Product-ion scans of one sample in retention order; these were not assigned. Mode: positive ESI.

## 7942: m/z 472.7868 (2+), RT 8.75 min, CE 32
428.2906, 100; 463.2921, 80; 84.0809, 69; 463.8006, 63;
454.2787, 61; 110.0718, 38; 88.0393, 33; 130.0499, 31;
87.0557, 31; 464.3027, 31; 86.0961, 30; 454.7881, 29;
187.1444, 28; 455.2847, 23; 130.0866, 23; 129.1020, 21;
81.0698, 21; 429.2941, 19; 188.1186, 17; 445.7755, 16;
70.0287, 16; 84.0442, 16

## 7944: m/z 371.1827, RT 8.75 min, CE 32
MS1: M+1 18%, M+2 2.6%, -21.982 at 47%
371.1829, 100; 371.4000, 1

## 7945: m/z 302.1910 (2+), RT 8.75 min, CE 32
279.1884, 100; 302.1914, 71; 256.1859, 48; 279.6899, 32;
110.0714, 18; 256.6875, 15; 270.1835, 12; 247.1809, 9;
228.1547, 5; 278.6790, 4; 213.1499, 4; 109.0637, 3;
270.6848, 3; 402.3023, 3; 269.6722, 3; 256.0993, 3;
280.1942, 2; 292.6783, 2; 222.1557, 2; 83.0607, 2

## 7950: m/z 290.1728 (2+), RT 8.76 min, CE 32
281.1675, 100; 272.1631, 67; 237.1604, 51; 114.1026, 44;
228.1547, 43; 250.1682, 35; 259.1737, 28; 281.6705, 27;
272.6676, 27; 236.6822, 24; 139.1105, 22; 84.0807, 19;
335.2443, 19; 70.0651, 17; 239.6324, 17; 249.6698, 17;
276.1941, 14; 112.0869, 14; 81.0697, 14; 236.1673, 14;
230.1158, 13; 55.0543, 13

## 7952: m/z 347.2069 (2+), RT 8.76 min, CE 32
74.0601, 100; 463.3188, 89; 592.3626, 68; 84.0446, 59;
203.1039, 37; 418.2975, 22; 56.0502, 20; 593.3618, 19;
338.2017, 18; 574.3488, 17; 464.3233, 17; 307.6749, 16;
140.0716, 15; 84.0801, 13; 102.0549, 12; 311.1665, 10;
168.0663, 9; 231.0996, 9; 185.0910, 8; 338.6995, 8;
366.1978, 8; 316.2266, 8

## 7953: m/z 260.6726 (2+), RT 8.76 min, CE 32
463.3171, 100; 213.9599, 55; 185.9275, 39; 203.9387, 39;
231.9696, 37; 168.9250, 36; 418.2924, 28; 183.9097, 22;
129.1011, 20; 464.3173, 18; 186.9326, 16; 84.0799, 16;
420.2415, 16; 83.0848, 15; 167.9165, 14; 229.0747, 12;
210.6271, 12; 227.9329, 11; 55.0540, 10; 201.0435, 10;
197.9251, 10; 445.3016, 9

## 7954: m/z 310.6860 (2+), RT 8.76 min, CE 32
85.0286, 100; 310.6854, 100; 292.6750, 82; 110.0714, 74;
84.0447, 61; 136.0763, 61; 293.1734, 60; 147.0756, 56;
156.0776, 53; 296.9157, 47; 291.2322, 45; 249.0992, 44;
267.1089, 41; 130.0499, 36; 301.6789, 33; 221.1011, 30;
278.6791, 28; 264.8731, 25; 208.8844, 22; 93.0697, 21;
270.1673, 18; 176.0835, 16

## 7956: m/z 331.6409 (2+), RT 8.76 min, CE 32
313.1799, 100; 295.1696, 47; 229.1227, 33; 271.1695, 32;
277.1591, 32; 107.0493, 30; 253.1611, 26; 309.6457, 23;
187.1110, 23; 217.1240, 18; 314.1825, 17; 199.1113, 17;
211.1119, 15; 246.6129, 15; 235.1497, 15; 300.6422, 13;
147.0809, 12; 259.1495, 11; 185.0960, 11; 123.0804, 11;
169.1009, 10; 155.0854, 10

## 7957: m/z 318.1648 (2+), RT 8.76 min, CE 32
613.3420, 100; 142.1233, 85; 220.8847, 80; 218.8684, 65;
137.0457, 57; 229.1445, 54; 300.2044, 52; 322.9514, 49;
202.8759, 43; 84.0808, 37; 110.0706, 35; 302.7987, 35;
362.5939, 33; 614.3314, 31; 218.1011, 30; 347.8901, 29;
587.7522, 29; 126.2331, 28; 280.0465, 27; 62.9831, 23

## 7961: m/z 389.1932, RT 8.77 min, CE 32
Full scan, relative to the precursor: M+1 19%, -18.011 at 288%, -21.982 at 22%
389.1930, 100; 371.1716, 2; 84.0806, 2; 327.1895, 1;
302.7914, 1; 86.0956, 1

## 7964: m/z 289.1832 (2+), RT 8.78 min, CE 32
265.6728, 100; 227.6585, 92; 289.1855, 76; 218.6529, 76;
84.0812, 64; 239.6393, 63; 271.1670, 58; 239.1402, 54;
87.0555, 47; 83.0861, 46; 242.9297, 44; 248.6788, 43;
257.6842, 43; 228.1583, 41; 130.0516, 40; 84.0446, 38;
169.1024, 36; 55.0544, 30; 543.3082, 30; 463.3087, 30;
242.6745, 30; 280.1728, 29

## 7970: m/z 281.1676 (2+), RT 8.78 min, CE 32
272.1628, 100; 60.0447, 51; 428.2915, 39; 299.0615, 38;
272.6644, 22; 410.2794, 20; 235.1629, 18; 249.1581, 17;
258.1657, 14; 456.2860, 13; 263.1577, 13; 205.6453, 12;
429.2907, 10; 106.0499, 9; 134.0970, 8; 215.1098, 8;
226.1580, 8; 240.1544, 8; 219.6417, 7; 249.6639, 7;
283.0313, 7; 254.1526, 6

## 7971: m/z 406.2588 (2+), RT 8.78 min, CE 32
388.2470, 100; 397.2538, 96; 461.3023, 84; 84.0810, 80;
81.0702, 76; 379.2449, 71; 99.0808, 51; 388.7490, 51;
297.1844, 43; 315.1930, 37; 370.2362, 35; 363.2289, 35;
379.7390, 33; 69.0702, 33; 110.0712, 28; 479.3085, 26;
112.1115, 24; 397.7499, 24; 95.0866, 23; 332.2120, 22;
84.0454, 20; 369.7264, 20

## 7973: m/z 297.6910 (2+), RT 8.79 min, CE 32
242.6808, 100; 297.6918, 98; 84.0446, 89; 300.0630, 82;
130.0501, 69; 283.0303, 64; 256.6776, 57; 281.0507, 57;
279.6809, 42; 265.6829, 40; 243.1810, 34; 274.6862, 32;
419.3270, 32; 274.1869, 31; 401.3139, 26; 84.0807, 23;
280.1786, 22; 429.3053, 21; 265.0192, 20; 201.1624, 19;
288.6861, 18; 279.1734, 18

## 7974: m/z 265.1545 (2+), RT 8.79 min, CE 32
256.1493, 100; 265.1547, 64; 233.1467, 43; 242.1522, 30;
110.0715, 29; 256.6508, 27; 156.0771, 13; 199.0966, 12;
167.0905, 11; 233.6486, 10; 176.0943, 10; 224.1420, 9;
152.0765, 9; 247.1439, 9; 71.0841, 7; 242.6523, 7;
214.1217, 7; 129.0732, 5; 151.0693, 5; 99.0806, 5;
374.2336, 4; 190.0915, 4

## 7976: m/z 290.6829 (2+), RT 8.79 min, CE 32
228.6646, 100; 87.0554, 60; 219.6596, 59; 290.6849, 57;
249.6694, 52; 281.1690, 49; 236.6801, 49; 84.0808, 48;
211.1459, 47; 214.6673, 44; 465.3298, 40; 220.1540, 39;
201.1626, 36; 218.8671, 35; 419.3279, 31; 281.6717, 30;
229.1643, 30; 250.1691, 27; 259.1744, 26; 99.0075, 25;
233.6556, 25; 242.6627, 24

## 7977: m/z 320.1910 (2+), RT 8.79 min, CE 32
297.1884, 100; 320.1910, 83; 274.1859, 75; 297.6896, 33;
274.6873, 26; 110.0714, 16; 265.1797, 11; 103.0545, 5;
336.2495, 5; 131.0496, 5; 256.1754, 5; 251.1821, 5;
265.6831, 5; 105.0704, 4; 107.0493, 4; 288.1849, 3;
438.2971, 3; 222.1578, 3; 311.1877, 3; 256.6697, 3;
298.1959, 2; 251.6834, 2

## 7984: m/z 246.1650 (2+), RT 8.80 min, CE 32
183.9122, 100; 217.9541, 55; 213.9596, 39; 199.9435, 37;
201.9231, 27; 231.9691, 24; 237.1611, 23; 203.9385, 17;
132.1150, 16; 185.9284, 14; 215.1643, 12; 168.9248, 9;
219.0916, 7; 165.9050, 6; 161.1184, 6; 114.1032, 5;
183.8749, 5; 237.6644, 5; 167.9177, 5; 70.0651, 4;
215.6662, 4; 219.8693, 4

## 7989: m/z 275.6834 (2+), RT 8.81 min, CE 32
275.6835, 100; 266.6779, 18; 252.6805, 14; 213.0984, 10;
156.0765, 10; 110.0717, 9; 70.0652, 7; 267.1777, 6;
218.6307, 5; 159.1180, 5; 266.1642, 4; 253.1823, 4;
243.6758, 4; 112.0864, 3; 257.1557, 3; 195.6300, 3;
71.0852, 3; 175.1192, 3; 84.0805, 3; 234.1484, 2;
209.6252, 2; 232.1393, 2

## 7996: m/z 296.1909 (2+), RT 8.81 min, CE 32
273.1884, 100; 250.1859, 87; 296.1909, 73; 273.6899, 33;
299.0610, 25; 250.6875, 25; 110.0717, 12; 241.1799, 12;
232.1762, 7; 281.0526, 5; 281.9129, 4; 390.3016, 4;
241.6816, 4; 232.6732, 3; 246.6397, 3; 195.8759, 3;
283.0325, 3; 227.1825, 3; 287.6814, 2; 84.0806, 2;
336.2592, 2; 264.1856, 2

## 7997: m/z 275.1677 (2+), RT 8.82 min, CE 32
266.6775, 100; 213.0983, 100; 110.0713, 86; 156.0768, 85;
252.6821, 80; 266.1633, 70; 260.8986, 32; 195.0876, 32;
257.1562, 30; 70.0650, 30; 319.2276, 29; 159.1167, 27;
218.6301, 23; 301.2166, 22; 167.0926, 20; 446.3002, 20;
71.0851, 18; 191.6448, 18; 187.1127, 17; 175.1184, 16;
203.1450, 16; 195.6276, 16

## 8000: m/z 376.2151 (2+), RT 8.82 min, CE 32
70.0653, 100; 112.0870, 42; 175.1195, 38; 595.3221, 27;
420.2701, 24; 367.2089, 21; 303.1861, 20; 415.1957, 16;
358.2381, 15; 319.1688, 14; 549.3252, 14; 84.0442, 13;
71.0496, 12; 71.0857, 12; 336.2577, 12; 158.0941, 11;
301.2172, 11; 187.1115, 11; 116.0704, 11; 367.7141, 10;
353.2161, 10; 177.1158, 9

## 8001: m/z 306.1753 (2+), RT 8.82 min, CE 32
110.0722, 100; 283.1765, 73; 156.0779, 33; 255.6880, 27;
219.8664, 27; 260.1723, 27; 283.6740, 24; 221.8839, 23;
84.0817, 22; 246.8992, 21; 413.2746, 21; 53.6460, 18

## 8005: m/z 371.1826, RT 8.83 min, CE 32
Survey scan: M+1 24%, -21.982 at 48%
371.1830, 100; 371.4030, 1

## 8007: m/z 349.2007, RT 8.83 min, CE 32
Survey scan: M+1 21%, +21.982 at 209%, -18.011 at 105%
313.1801, 100; 331.1903, 98; 349.1972, 65; 295.1690, 56;
271.1691, 28; 277.1591, 27; 253.1595, 20; 187.1118, 19;
147.0806, 16; 229.1225, 15; 259.1451, 11; 211.1109, 11;
217.1230, 10; 235.1526, 10; 199.1125, 10; 267.1775, 10;
169.1013, 10; 143.0856, 10; 173.0962, 8; 123.0804, 8;
185.0962, 8; 155.0856, 8

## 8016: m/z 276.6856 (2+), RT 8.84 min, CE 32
60.0447, 100; 465.3327, 90; 420.3107, 40; 466.3380, 23;
276.6871, 14; 336.2531, 13; 419.3294, 10; 447.3156, 9;
84.0812, 9; 421.3171, 8; 258.6754, 8; 259.1445, 8;
208.8846, 7; 267.6819, 7; 235.1686, 5; 106.0505, 5;
201.1633, 5; 218.8701, 5; 84.9604, 5; 244.6774, 5;
253.6834, 5; 505.3330, 4

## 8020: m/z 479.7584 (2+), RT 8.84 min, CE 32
201.1234, 100; 84.0809, 77; 84.0446, 66; 86.0965, 58;
130.0502, 53; 229.1181, 50; 434.2874, 42; 148.0602, 39;
471.2932, 37; 462.2831, 34; 110.0715, 33; 470.2851, 30;
102.0553, 30; 461.2987, 30; 328.1905, 29; 241.0841, 28;
130.0871, 28; 72.0805, 20; 81.0699, 18; 147.0778, 18;
470.7870, 17; 258.1117, 17

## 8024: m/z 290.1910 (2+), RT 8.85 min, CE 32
228.6646, 100; 219.6600, 66; 87.0555, 58; 211.1465, 52;
465.3315, 45; 419.3290, 42; 220.1548, 39; 229.1666, 35;
99.0079, 35; 233.6595, 33; 237.6711, 30; 214.6685, 28;
420.3183, 26; 239.6361, 23; 205.6615, 23; 211.6469, 20;
84.0810, 20; 83.0852, 19; 234.1537, 19; 290.1939, 17;
242.6619, 17; 215.1692, 15

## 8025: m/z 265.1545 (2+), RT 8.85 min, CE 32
256.1495, 100; 265.1524, 91; 242.1530, 34; 233.1466, 29;
256.6501, 27; 110.0718, 26; 220.9975, 24; 156.0785, 18;
199.0980, 13; 232.9978, 12; 152.0769, 12; 251.0070, 11;
242.6539, 10; 167.0912, 9; 202.9855, 8; 176.0951, 7;
233.6556, 7; 247.1305, 7; 185.0979, 7; 183.1169, 7;
227.4541, 7; 213.0970, 6

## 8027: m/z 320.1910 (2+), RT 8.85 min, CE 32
110.0723, 100; 221.8827, 95; 274.1827, 92; 297.1874, 84;
323.9503, 81; 157.0799, 74; 276.1245, 72; 156.0752, 70;
219.8681, 56; 306.1790, 54; 165.0548, 52; 137.6072, 49;
237.9302, 49; 50.9884, 47

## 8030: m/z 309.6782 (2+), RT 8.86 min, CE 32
85.0285, 100; 299.2007, 66; 249.0984, 54; 291.6673, 53;
110.0715, 53; 267.1082, 39; 221.1036, 34; 317.2105, 31;
292.1671, 29; 156.0771, 28; 147.0772, 22; 251.1297, 21;
84.0448, 21; 176.0810, 18; 248.1157, 18; 136.0761, 17;
208.8837, 15; 300.1988, 12; 281.1888, 11; 220.1191, 11;
157.0502, 11; 583.3089, 10

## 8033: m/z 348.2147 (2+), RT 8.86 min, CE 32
465.3305, 100; 74.0602, 97; 594.3768, 71; 348.2124, 64;
84.0446, 55; 203.1030, 42; 420.3062, 39; 466.3259, 29;
331.1894, 27; 313.1794, 23; 56.0498, 23; 595.3851, 22;
576.3698, 16; 185.0931, 15; 84.0810, 15; 330.1966, 14;
308.6874, 13; 339.2061, 13; 102.0557, 13; 140.0716, 13;
231.0970, 12; 336.2532, 11

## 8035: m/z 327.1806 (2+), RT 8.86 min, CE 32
136.0757, 100; 156.0770, 73; 110.0714, 46; 299.2003, 34;
472.2821, 31; 319.1395, 29; 317.2115, 28; 318.1707, 25;
301.1290, 16; 119.0490, 15; 91.0541, 12; 147.0446, 10;
318.6783, 10; 426.2749, 10; 473.2818, 9; 302.1144, 8;
281.1878, 8; 185.0980, 7; 327.1828, 7; 304.1790, 6;
137.0795, 6; 98.9844, 6

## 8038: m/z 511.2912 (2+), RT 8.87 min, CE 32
502.2856, 100; 502.7877, 44; 110.0715, 40; 470.2862, 34;
493.2753, 17; 493.7798, 13; 156.0772, 12; 479.2849, 12;
501.7925, 12; 299.2011, 11; 72.0806, 10; 514.2781, 9;
123.0438, 9; 84.0803, 8; 625.3518, 8; 471.2836, 8;
488.7917, 8; 86.0958, 7; 147.0432, 7; 159.0272, 7;
479.7764, 7; 107.0487, 7

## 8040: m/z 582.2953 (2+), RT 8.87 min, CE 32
582.3007, 100; 129.1023, 52; 201.1235, 36; 110.0715, 32;
572.8331, 31; 84.0808, 28; 86.0965, 24; 475.2800, 20;
84.0445, 19; 573.3312, 18; 902.4558, 11; 573.8130, 10;
774.3989, 10; 618.2978, 9; 101.0711, 9; 240.1346, 9;
675.3282, 8; 262.1398, 8; 444.2884, 7; 564.3229, 7;
746.3981, 6; 186.1241, 6

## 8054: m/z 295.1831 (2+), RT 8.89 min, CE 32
272.1808, 100; 295.1845, 63; 249.1782, 56; 272.6819, 32;
249.6797, 17; 110.0716, 15; 240.1725, 10; 263.1751, 7;
236.8776, 6; 250.8914, 6; 208.8828, 4; 388.2828, 4;
268.9052, 4; 109.0642, 3; 263.6825, 3; 190.8737, 3;
83.0604, 3; 213.1503, 3; 254.8896, 3; 240.6748, 2;
248.9050, 2; 286.1795, 2

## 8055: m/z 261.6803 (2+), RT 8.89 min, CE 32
465.3360, 100; 129.1007, 70; 84.0801, 49; 86.0957, 36;
83.0850, 33; 84.9587, 32; 422.2645, 29; 135.0126, 29;
211.6357, 28; 420.3073, 24; 121.1002, 23; 119.0848, 21;
55.0544, 20; 157.0966, 20; 201.0433, 20; 147.1142, 19;
159.1153, 19; 229.0721, 19; 130.0851, 18; 243.1769, 17;
52.8683, 17; 234.4771, 17

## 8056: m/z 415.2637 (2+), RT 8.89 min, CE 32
84.0810, 100; 81.0699, 66; 461.2978, 58; 297.1864, 58;
315.1929, 55; 379.2434, 52; 397.2633, 45; 406.2600, 44;
86.0962, 41; 347.2366, 39; 356.2411, 39; 99.0805, 38;
110.0714, 38; 388.2499, 28; 84.0444, 28; 69.0697, 26;
365.2455, 25; 79.0543, 24; 479.3174, 23; 333.2093, 22;
297.9057, 20; 99.4315, 20

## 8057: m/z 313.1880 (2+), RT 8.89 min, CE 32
299.0615, 100; 91.0543, 27; 295.1700, 20; 281.0526, 19;
304.1835, 12; 149.0237, 12; 277.1608, 9; 297.0462, 9;
283.0316, 8; 229.1229, 7; 69.0700, 7; 271.1690, 6;
300.0628, 6; 199.1124, 6; 296.9537, 5; 211.1129, 5;
217.1232, 4; 81.0706, 4; 265.0198, 4; 185.0985, 4;
84.0811, 4; 267.1758, 3

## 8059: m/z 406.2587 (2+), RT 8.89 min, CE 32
360.2176, 100; 374.2009, 86; 84.0806, 84; 388.2454, 80;
81.0700, 74; 461.2976, 69; 397.2554, 60; 379.2440, 56;
99.0803, 53; 389.1614, 51; 345.1384, 42; 356.2422, 38;
110.0724, 35; 315.1987, 33; 297.1832, 33; 370.2313, 32;
479.3051, 31; 365.2413, 31; 388.7522, 29; 626.1273, 25;
95.0852, 25; 147.1122, 25

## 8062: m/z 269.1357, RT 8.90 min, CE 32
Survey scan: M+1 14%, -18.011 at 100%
269.1359, 100; 84.0805, 10; 84.9601, 7; 209.1323, 6;
81.0696, 6; 251.1377, 6; 256.9610, 6; 237.0823, 6;
95.0845, 5; 224.9550, 5; 171.0393, 5; 237.0320, 5;
195.1156, 5; 106.0768, 5; 120.0543, 4; 136.0606, 4;
110.0911, 4

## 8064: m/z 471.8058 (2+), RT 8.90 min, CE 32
428.2901, 100; 471.8038, 23; 462.8006, 21; 188.1180, 20;
84.0808, 17; 202.1337, 17; 463.3052, 15; 110.0714, 14;
137.0462, 14; 453.2704, 10; 454.2815, 9; 453.7914, 8;
130.0853, 6; 81.0696, 5; 462.2942, 5; 88.0388, 5;
464.3028, 5; 87.0553, 4; 449.8036, 4; 479.3098, 4;
410.2691, 4; 299.1992, 4

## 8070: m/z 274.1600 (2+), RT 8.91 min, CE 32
299.2006, 100; 156.0770, 89; 213.0981, 77; 110.0716, 68;
195.0878, 47; 167.0918, 25; 178.0615, 23; 300.2044, 18;
122.0710, 17; 317.2101, 17; 265.1547, 17; 281.1907, 14;
260.9001, 12; 203.1424, 9; 105.0691, 9; 150.0660, 8;
157.0780, 8; 185.0953, 7; 259.9048, 7; 183.9136, 6;
119.0854, 6; 203.9110, 6

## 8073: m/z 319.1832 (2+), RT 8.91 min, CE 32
296.1808, 100; 319.1843, 78; 273.1781, 49; 296.6826, 34;
273.6790, 18; 110.0716, 18; 287.1754, 10; 264.1735, 8;
131.0493, 8; 103.0544, 8; 107.0495, 6; 334.2408, 5;
287.6783, 4; 91.0543, 4; 109.0637, 4; 222.1573, 4;
220.8853, 3; 436.2910, 3; 218.8700, 3; 264.6740, 3;
213.1496, 3; 297.1896, 3

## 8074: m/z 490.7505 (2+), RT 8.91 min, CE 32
182.0814, 100; 72.0809, 81; 136.0760, 64; 165.0548, 62;
110.0714, 58; 86.0965, 36; 444.2878, 31; 156.0769, 21;
472.2692, 19; 230.1140, 17; 137.0458, 13; 84.0808, 13;
345.1402, 13; 281.1460, 13; 123.0438, 13; 358.1562, 12;
245.0761, 12; 587.2650, 11; 119.0820, 11; 445.2885, 10;
119.0507, 9; 700.3611, 9

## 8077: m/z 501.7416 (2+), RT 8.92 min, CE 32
182.0812, 100; 72.0809, 87; 136.0759, 64; 74.0601, 63;
773.3725, 57; 722.3344, 54; 119.0818, 50; 165.0549, 50;
457.2674, 45; 479.2823, 43; 86.0965, 41; 110.0716, 34;
821.4064, 33; 694.3476, 32; 230.1142, 30; 84.0445, 27;
793.4225, 22; 496.1620, 20; 609.2552, 19; 479.7823, 19;
470.2851, 17; 483.2708, 17

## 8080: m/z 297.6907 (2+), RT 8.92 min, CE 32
300.0619, 100; 283.0301, 79; 281.0514, 75; 279.1745, 62;
265.0211, 25; 261.1634, 25; 284.0300, 23; 282.0527, 22;
130.0500, 22; 169.1014, 20; 185.0967, 19; 239.1447, 18;
199.1128, 17; 195.1173, 17; 213.1277, 17; 73.0468, 15;
266.9994, 15; 280.1772, 15; 181.1017, 15; 84.0443, 13;
419.3307, 13; 81.0702, 13

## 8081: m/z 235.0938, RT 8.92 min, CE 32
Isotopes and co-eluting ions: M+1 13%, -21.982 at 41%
235.0904, 100; 101.0595, 6; 207.0549, 6; 84.9610, 6;
121.1035, 5; 207.1152, 5; 189.0472, 5; 137.1564, 5

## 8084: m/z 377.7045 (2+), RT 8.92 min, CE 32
152.1062, 100; 153.1112, 47; 74.0602, 40; 359.2516, 34;
110.0712, 33; 84.0807, 33; 250.1780, 29; 163.0402, 25;
377.7073, 22; 156.0782, 22; 360.2437, 20; 84.0448, 20;
130.0518, 20; 120.0815, 19; 89.4306, 18; 138.0915, 18;
148.5062, 17

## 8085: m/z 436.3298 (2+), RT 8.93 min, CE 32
112.1121, 100; 427.3262, 99; 84.0809, 63; 427.8274, 62;
426.8207, 39; 418.2951, 24; 129.1385, 23; 81.0704, 20;
355.1857, 17; 98.0967, 17; 418.8105, 16; 743.5104, 16;
409.8076, 15; 419.3206, 14; 69.0701, 13; 742.5199, 13;
110.0711, 11; 390.2780, 10; 110.0966, 10; 99.0789, 9;
301.2183, 9; 314.2015, 9

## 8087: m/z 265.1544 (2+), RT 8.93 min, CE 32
299.2003, 100; 156.0767, 92; 110.0714, 88; 213.0977, 72;
195.0879, 41; 265.1559, 35; 167.0928, 27; 256.1490, 25;
122.0721, 20; 178.0608, 20; 243.1596, 19; 234.1546, 17;
300.2039, 16; 203.1447, 11; 150.0664, 10; 317.2120, 9;
472.2793, 9; 256.6517, 9; 281.1900, 8; 185.0957, 8;
129.0704, 7; 220.9968, 7

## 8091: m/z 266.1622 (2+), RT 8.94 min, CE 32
243.1599, 100; 234.1545, 85; 266.1631, 47; 257.1572, 40;
243.6615, 23; 234.6556, 22; 110.0714, 20; 220.1577, 16;
225.1498, 14; 257.6590, 13; 163.1045, 10; 248.1532, 8;
186.1074, 7; 177.1027, 6; 156.0768, 6; 167.0919, 5;
220.6583, 5; 211.1530, 4; 128.0659, 3; 71.0856, 3;
225.6511, 3; 200.1058, 3

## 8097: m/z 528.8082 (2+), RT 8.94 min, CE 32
528.8090, 100; 110.0714, 97; 496.2696, 50; 497.2776, 12;
155.0924, 11; 919.5701, 11; 84.0445, 9; 791.4807, 9;
86.0963, 9; 511.2912, 9; 519.8044, 9; 520.3030, 8;
249.0995, 6; 136.0760, 6; 84.0808, 6; 454.2241, 5;
266.1253, 5; 920.5485, 5; 74.0598, 5; 83.0599, 4;
792.4918, 4; 156.0779, 4

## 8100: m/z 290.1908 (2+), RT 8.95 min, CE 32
228.6652, 100; 220.1516, 67; 214.6674, 55; 242.6626, 52;
87.0555, 48; 465.3310, 39; 237.6700, 33; 419.3265, 32;
229.1668, 27; 420.3199, 23; 99.0077, 22; 227.1592, 22;
243.1631, 18; 201.1628, 16; 220.6530, 16; 250.1626, 15;
206.1532, 13; 210.1671, 13; 251.6666, 12; 215.1686, 12;
238.1702, 11; 336.2546, 11

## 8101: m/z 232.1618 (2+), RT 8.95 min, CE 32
223.1569, 100; 223.6585, 27; 166.1045, 17; 84.0809, 16;
428.2795, 10; 214.1518, 9; 232.1640, 6; 181.1279, 5;
71.0857, 4; 99.0807, 4; 157.0997, 4; 166.6061, 3;
214.6522, 3; 130.0866, 2; 317.2120, 2; 201.1620, 2;
429.2798, 2; 135.1037, 2; 55.0546, 2

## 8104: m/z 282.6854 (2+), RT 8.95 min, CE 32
282.6872, 100; 273.6806, 81; 300.0639, 53; 301.0622, 31;
274.1823, 29; 250.6804, 24; 232.6423, 23; 285.0143, 23;
264.6741, 22; 264.1819, 21; 74.0602, 18; 238.1624, 16;
83.0852, 14; 302.7982, 14; 148.8402, 14; 242.6800, 13;
216.2662, 12; 200.1527, 12; 160.0361, 11; 205.4529, 11;
98.0235, 10; 71.0865, 10

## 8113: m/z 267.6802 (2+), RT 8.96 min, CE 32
258.6753, 100; 267.6805, 65; 259.1761, 33; 235.6726, 32;
201.6223, 12; 200.1546, 12; 84.0811, 11; 227.1598, 10;
236.1725, 9; 316.2273, 7; 427.2969, 6; 71.0853, 5;
218.1532, 5; 55.0544, 5; 244.6767, 5; 249.6695, 5;
202.1231, 5; 244.1631, 5; 240.9642, 4; 99.0804, 4;
382.2692, 4; 250.1665, 4

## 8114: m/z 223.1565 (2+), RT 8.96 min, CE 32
225.0429, 100; 223.1601, 30; 191.1044, 14; 227.0223, 10;
207.0328, 8; 166.1041, 6; 84.0809, 6; 214.1515, 5;
428.2808, 4; 209.0112, 3; 226.0448, 2; 181.1290, 2

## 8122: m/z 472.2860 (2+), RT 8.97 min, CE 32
428.2860, 100; 84.0809, 53; 463.7911, 43; 463.2874, 37;
454.2707, 33; 462.7951, 30; 87.0555, 26; 81.0701, 25;
454.7870, 24; 88.0392, 23; 130.0859, 23; 410.2628, 23;
110.0719, 21; 86.0961, 17; 453.7885, 16; 315.1949, 16;
147.1126, 15; 130.0498, 14; 84.0439, 14; 99.0796, 13;
188.1176, 12; 357.2072, 12

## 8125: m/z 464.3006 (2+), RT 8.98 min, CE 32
84.0808, 100; 420.3313, 56; 446.3000, 51; 110.0718, 34;
348.2193, 33; 335.2409, 31; 418.2977, 24; 85.0839, 21;
454.7800, 20; 86.0963, 18; 81.0701, 17; 193.1693, 15;
88.0398, 14; 400.2897, 14; 455.7923, 14; 222.1494, 14;
419.3078, 14; 455.2849, 14; 101.1075, 14; 156.0777, 13;
334.2323, 12; 194.1727, 10

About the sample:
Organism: Homo sapiens
MS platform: Thermo Q Exactive HF-X Orbitrap
Preparation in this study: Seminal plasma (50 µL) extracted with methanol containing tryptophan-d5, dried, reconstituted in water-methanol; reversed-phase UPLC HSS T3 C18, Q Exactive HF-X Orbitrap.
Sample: material: seminal plasma; birth outcome: Not-live birth; clinical group: low semen quality; chromatography: Reversed phase; Acquity UPLC HSS T3 C18 (100 x 2.1mm, 1.8um); seminal quality: LSQ
Study: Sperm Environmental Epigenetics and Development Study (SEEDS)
